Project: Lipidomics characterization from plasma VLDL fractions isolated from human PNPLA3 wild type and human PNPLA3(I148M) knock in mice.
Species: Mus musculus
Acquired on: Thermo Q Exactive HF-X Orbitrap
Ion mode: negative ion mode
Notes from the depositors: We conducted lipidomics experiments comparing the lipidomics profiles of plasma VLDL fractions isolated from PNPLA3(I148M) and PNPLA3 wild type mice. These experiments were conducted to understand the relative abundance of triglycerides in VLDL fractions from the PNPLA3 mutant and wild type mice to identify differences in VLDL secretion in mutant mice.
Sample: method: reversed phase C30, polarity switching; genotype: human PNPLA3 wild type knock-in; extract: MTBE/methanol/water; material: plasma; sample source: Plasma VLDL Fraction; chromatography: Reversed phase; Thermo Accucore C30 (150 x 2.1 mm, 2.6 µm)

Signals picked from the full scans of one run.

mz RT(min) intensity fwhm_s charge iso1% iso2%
548.8834 20.56 1.0e5 13 - - -
619.6044 20.57 1.1e5 12 - - -
362.9414 20.57 1.0e5 22 - - -
568.8915 20.57 9.8e4 7 - - -
536.9288 20.57 9.5e4 6 - - -
710.6497 20.59 1.1e5 11 - - -
269.1403 20.59 1.0e5 15 - - -
526.8162 20.59 8.2e4 7 - - -
232.9319 20.60 1.3e5 26 - - -
1011.8731 20.60 1.3e5 17 - - -
1466.9746 20.60 9.9e4 8 - - -
286.0269 20.60 9.3e4 18 - - -
609.5642 20.62 2.0e5 6 - - -
860.5918 20.62 1.4e5 11 - - -
249.2133 20.62 1.2e5 12 - - -
501.4417 20.62 1.1e5 70 - - -
375.0982 20.62 1.1e5 15 - - -
485.1623 20.62 8.0e4 5 - - -
241.0948 20.63 1.4e5 23 - - -
460.8922 20.63 1.1e5 15 - - -
427.1566 20.63 9.8e4 24 - - -
618.8678 20.63 9.7e4 4 - - -
375.1645 20.63 8.4e4 8 - - -
317.0969 20.65 1.3e5 76 - - -
361.1485 20.65 9.0e4 6 - - -
243.0607 20.65 8.1e4 6 - - -
238.9319 20.66 1.5e5 24 - - -
586.9038 20.66 1.4e5 10 - - -
554.5054 20.66 1.3e5 12 - - -
794.9526 20.66 1.2e5 9 - - -
245.9890 20.66 1.0e5 21 - - -
627.5873 20.66 9.3e4 11 - - -
229.1081 20.66 8.1e4 5 - - -
248.8290 20.68 1.5e5 59 - - -
458.3928 20.68 1.1e5 11 - - -
492.8565 20.69 2.0e5 56 - - -
625.6049 20.69 1.3e5 95 - - -
508.8692 20.69 1.2e5 47 - - -
286.1162 20.69 1.1e5 7 - - -
317.0826 20.69 1.0e5 14 - - -
720.7341 20.69 8.6e4 7 - - -
202.9180 20.71 1.5e5 24 - - -
793.6297 20.71 1.1e5 13 - - -
748.6211 20.71 1.1e5 11 - - -
527.4445 20.71 1.0e5 5 - - -
262.9898 20.72 1.2e5 9 - - -
315.1425 20.72 1.1e5 9 - - -
249.2196 20.72 1.1e5 10 - - -
586.5337 20.72 1.0e5 17 - - -
301.5258 20.72 9.2e4 10 - - -
609.5640 20.73 2.9e5 4 - - -
248.7302 20.73 2.6e5 13 - - -
249.1190 20.73 1.5e5 34 - - -
553.5469 20.73 1.4e5 54 - - -
864.8472 20.73 1.3e5 17 - - -
362.8763 20.73 1.3e5 34 - - -
663.5880 20.73 1.2e5 14 - - -
248.8260 20.73 1.2e5 10 - - -
470.9136 20.75 1.4e5 8 - - -
791.7885 20.75 1.1e5 5 - - -
532.9313 20.75 1.1e5 7 - - -
304.1268 20.75 9.8e4 6 - - -
594.9643 20.75 9.7e4 16 - - -
317.9658 20.75 9.1e4 7 - - -
764.7595 20.75 8.9e4 8 - - -
201.1132 20.75 8.2e4 7 - - -
610.5890 20.76 1.8e5 56 - - -
472.9365 20.76 1.7e5 106 - - -
466.9451 20.76 1.5e5 39 - - -
609.6103 20.76 1.1e5 8 - - -
429.1357 20.76 9.4e4 4 - - -
567.5623 20.78 1.5e5 42 - - -
312.9193 20.78 1.4e5 10 - - -
429.3572 20.78 1.2e5 10 - - -
582.5361 20.78 1.2e5 7 - - -
229.0375 20.78 1.2e5 6 - - -
329.1586 20.79 2.1e5 36 - - -
361.0830 20.79 1.1e5 6 - - -
341.1587 20.79 1.1e5 5 - - -
371.9018 20.79 1.1e5 25 - - -
711.6870 20.79 9.4e4 11 - - -
588.8358 20.81 1.5e5 78 - - -
753.7241 20.81 1.3e5 20 - - -
761.7770 20.81 1.1e5 16 - - -
775.7920 20.81 1.1e5 10 - - -
761.7162 20.81 9.3e4 7 - - -
249.0093 20.82 2.3e5 13 - - -
1566.9666 20.82 2.2e5 36 - - -
542.8555 20.82 1.5e5 30 - - -
269.1404 20.82 1.3e5 9 - - -
534.8672 20.82 1.1e5 14 - - -
1012.8749 20.82 1.0e5 10 - - -
574.8198 20.82 1.0e5 10 - - -
440.4198 20.82 9.6e4 19 - - -
250.9807 20.84 1.7e5 51 - - -
511.4368 20.84 1.4e5 16 - - -
727.6005 20.84 9.2e4 5 - - -
852.9653 20.85 2.6e5 70 - - -
706.7181 20.85 1.5e5 34 - - -
346.9976 20.85 1.4e5 32 - - -
548.8832 20.85 1.2e5 16 - - -
553.4828 20.85 1.0e5 10 - - -
396.8917 20.85 9.9e4 5 - - -
510.8827 20.85 9.8e4 13 - - -
227.0929 20.85 8.5e4 12 - - -
331.9733 20.86 3.0e5 16 - - -
540.8586 20.86 2.8e5 25 - - -
446.9064 20.86 1.9e5 15 - - -
421.9429 20.86 1.3e5 19 - - -
399.1506 20.86 1.3e5 7 - - -
744.5989 20.86 1.2e5 18 - - -
315.1035 20.86 1.2e5 14 - - -
738.7069 20.86 1.2e5 4 - - -
315.0820 20.86 1.2e5 20 - - -
384.0840 20.86 1.2e5 31 - - -
543.4885 20.86 1.1e5 7 - - -
553.5027 20.88 3.2e5 34 - - -
550.8805 20.88 2.8e5 193 - - -
490.8590 20.88 1.7e5 20 - - -
514.9219 20.88 1.7e5 49 - - -
556.8720 20.88 1.6e5 17 - - -
584.8415 20.88 1.4e5 34 - - -
342.0536 20.88 1.4e5 25 - - -
442.8951 20.88 1.3e5 23 - - -
286.0271 20.88 1.3e5 10 - - -
266.9108 20.88 1.2e5 6 - - -
530.9350 20.88 1.1e5 9 - - -
765.7337 20.88 1.1e5 23 - - -
514.8942 20.88 1.1e5 34 - - -
253.0893 20.88 9.9e4 14 - - -
489.9305 20.88 9.2e4 8 - - -
224.8836 20.89 2.1e5 19 - - -
278.1111 20.89 1.4e5 39 - - -
484.4463 20.91 1.3e5 12 - - -
497.4593 20.91 1.3e5 27 - - -
474.9080 20.91 1.1e5 7 - - -
540.8344 20.91 9.2e4 9 - - -
468.9424 20.92 3.3e5 111 - - -
595.5946 20.92 1.2e5 26 - - -
505.9044 20.92 1.1e5 8 - - -
288.1404 20.92 1.1e5 17 - - -
276.1039 20.92 1.1e5 12 - - -
656.9489 20.94 1.2e5 21 - - -
535.9357 20.94 1.0e5 20 - - -
567.4986 20.94 9.8e4 7 - - -
577.5577 20.95 1.9e5 81 - - -
675.5431 20.95 1.3e5 5 - - -
227.0282 20.95 1.1e5 13 - - -
482.9580 20.97 2.3e5 90 - - -
500.9069 20.97 2.0e5 83 - - -
932.7522 20.97 1.8e5 3 - - -
273.1206 20.97 1.5e5 22 - - -
262.9897 20.97 1.4e5 14 - - -
727.6499 20.97 1.3e5 5 - - -
667.5932 20.97 1.1e5 8 - - -
429.3575 20.97 1.0e5 12 - - -
794.9529 20.98 1.6e5 16 - - -
200.9191 20.98 1.3e5 75 - - -
314.1091 20.98 1.3e5 90 - - -
246.9775 20.98 1.3e5 28 - - -
610.5888 20.99 2.0e5 22 - - -
257.1259 20.99 1.4e5 7 - - -
229.0374 20.99 1.2e5 5 - - -
527.4444 20.99 1.2e5 11 - - -
766.7372 20.99 1.0e5 11 - - -
286.1164 20.99 9.6e4 11 - - -
230.0417 21.01 8.7e4 10 - - -
519.9195 21.01 8.7e4 10 - - -
497.4215 21.02 1.1e5 18 - - -
485.1623 21.02 9.2e4 10 - - -
362.8762 21.02 9.0e4 5 - - -
554.5255 21.04 1.0e5 5 - - -
345.9831 21.07 8.6e4 6 - - -
734.7488 21.08 1.5e5 5 - - -
553.5477 21.08 1.2e5 14 - - -
303.1320 21.08 8.5e4 7 - - -
753.7238 21.10 1.5e5 11 - - -
761.7166 21.10 1.4e5 16 - - -
249.1168 21.10 1.4e5 5 - - -
426.9512 21.10 1.3e5 37 - - -
647.6354 21.10 1.2e5 15 - - -
208.0726 21.10 1.0e5 9 - - -
269.1403 21.10 9.2e4 4 - - -
371.1691 21.10 8.4e4 6 - - -
638.6205 21.11 1.9e5 16 - - -
570.8902 21.11 1.4e5 16 - - -
247.7948 21.11 1.0e5 12 - - -
1265.9827 21.12 1.6e5 103 - - -
710.6491 21.12 1.5e5 17 - - -
249.0230 21.12 1.5e5 12 - - -
719.6507 21.12 1.1e5 25 - - -
249.2196 21.14 1.1e5 6 - - -
606.5923 21.14 9.0e4 9 - - -
506.8975 21.15 3.1e5 144 - - -
548.8833 21.15 1.3e5 21 - - -
553.4827 21.15 1.1e5 11 - - -
443.3737 21.15 1.0e5 8 - - -
597.5727 21.15 1.0e5 7 - - -
213.0992 21.15 8.8e4 12 - - -
591.5736 21.17 1.6e5 96 - - -
